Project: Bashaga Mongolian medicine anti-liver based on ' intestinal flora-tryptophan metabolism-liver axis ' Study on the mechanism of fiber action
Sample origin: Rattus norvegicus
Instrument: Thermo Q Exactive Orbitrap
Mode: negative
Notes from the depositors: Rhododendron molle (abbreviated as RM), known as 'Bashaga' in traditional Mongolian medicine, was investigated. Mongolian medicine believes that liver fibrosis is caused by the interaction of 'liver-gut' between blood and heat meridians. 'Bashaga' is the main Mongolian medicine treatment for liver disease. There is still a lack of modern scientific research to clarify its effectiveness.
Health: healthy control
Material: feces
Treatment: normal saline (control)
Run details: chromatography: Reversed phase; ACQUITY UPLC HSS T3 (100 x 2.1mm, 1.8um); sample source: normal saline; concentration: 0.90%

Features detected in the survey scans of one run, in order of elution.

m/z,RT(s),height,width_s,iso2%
472.2769,185,1.1e5,11,-
347.0805,185,1.0e5,13,-
496.2665,185,1.0e5,11,-
151.0391,185,9.8e4,8,-
335.0806,185,9.5e4,8,-
303.6067,185,9.3e4,23,-
120.0443,185,9.3e4,13,-
335.2077,185,9.2e4,19,-
325.0538,185,9.2e4,11,-
325.0960,185,9.0e4,21,-
459.1690,185,9.0e4,17,-
213.1128,185,8.9e4,34,-
245.1029,185,8.5e4,28,-
247.0645,185,8.5e4,23,-
132.8991,185,8.4e4,36,-
261.0801,185,8.4e4,15,-
489.1800,185,7.9e4,21,-
325.1845,185,7.9e4,15,-
333.0647,185,7.3e4,11,-
243.0874,185,7.1e4,26,-
367.1427,185,7.0e4,11,-
318.1093,185,3.2e4,19,-
169.0862,185,3.0e4,15,-
350.9684,187,4.6e5,8,-
175.0603,187,4.5e5,6,-
305.1065,187,4.4e5,17,-
366.8874,187,4.2e5,13,-
368.8844,187,4.1e5,11,-
309.1016,187,3.9e5,21,-
333.1346,187,3.8e5,11,-
248.0561,187,3.5e5,8,-
274.0334,187,3.3e5,15,-
296.6169,187,3.3e5,8,-
201.0764,187,3.0e5,8,-
324.9452,187,2.9e5,8,-
330.2036,187,1.9e5,8,-
304.9633,187,1.9e5,8,-
129.0546,187,1.7e5,13,-
337.0389,187,1.5e5,13,-
300.1928,187,1.4e5,8,-
295.0856,187,1.4e5,8,-
134.0601,187,1.3e5,15,-
370.8813,187,1.3e5,11,-
228.0275,187,1.3e5,8,-
523.2757,187,1.3e5,9,-
196.0610,187,1.3e5,21,-
371.2301,187,1.0e5,8,-
261.0881,187,9.4e4,13,-
287.1040,187,9.2e4,6,-
299.1137,187,9.1e4,30,-
126.9038,187,7.8e4,11,-
268.1192,187,7.7e4,17,-
443.2287,187,7.6e4,26,-
241.1192,187,6.2e4,13,-
616.2323,187,4.8e4,9,-
365.1274,189,2.7e5,11,-
255.0875,189,2.3e5,19,-
245.0123,189,1.1e5,11,-
240.0876,189,9.7e4,19,-
197.1176,191,2.3e5,8,-
394.1143,191,1.9e5,13,-
277.1558,191,1.8e5,15,-
294.0985,191,8.2e4,21,-
301.1399,191,8.1e4,11,-
220.0610,193,3.6e5,8,-
361.1415,193,2.5e5,8,-
323.1172,193,1.9e5,15,-
180.0294,193,1.8e5,11,-
179.0705,193,1.7e5,11,-
254.1033,193,1.2e5,26,-
223.0604,193,1.1e5,15,-
233.1391,193,1.1e5,11,-
573.2920,193,1.0e5,15,-
391.1984,193,9.7e4,15,-
430.0933,193,8.2e4,8,-
359.1718,193,6.3e4,19,-
343.0856,195,4.6e5,11,-
253.1080,195,4.3e5,11,-
323.0806,195,3.9e5,8,-
285.1345,195,3.7e5,34,-
377.2180,195,3.2e5,15,-
427.2338,195,3.2e5,17,-
153.8676,195,3.0e5,32,-
241.0716,195,3.0e5,11,-
297.1340,195,2.7e5,34,-
295.1215,195,2.6e5,6,-
291.1814,195,2.4e5,11,-
362.1453,195,2.3e5,6,-
155.8646,195,2.2e5,11,-
262.0719,195,2.2e5,19,-
135.8937,195,2.0e5,36,-
387.1114,195,1.9e5,17,-
317.1604,195,1.8e5,11,-
329.1606,195,1.7e5,38,-
247.1186,195,1.6e5,17,-
375.2026,195,1.6e5,30,-
215.1285,195,1.5e5,19,-
514.3251,195,1.4e5,8,-
349.0960,195,1.4e5,15,-
123.0440,195,1.4e5,23,-
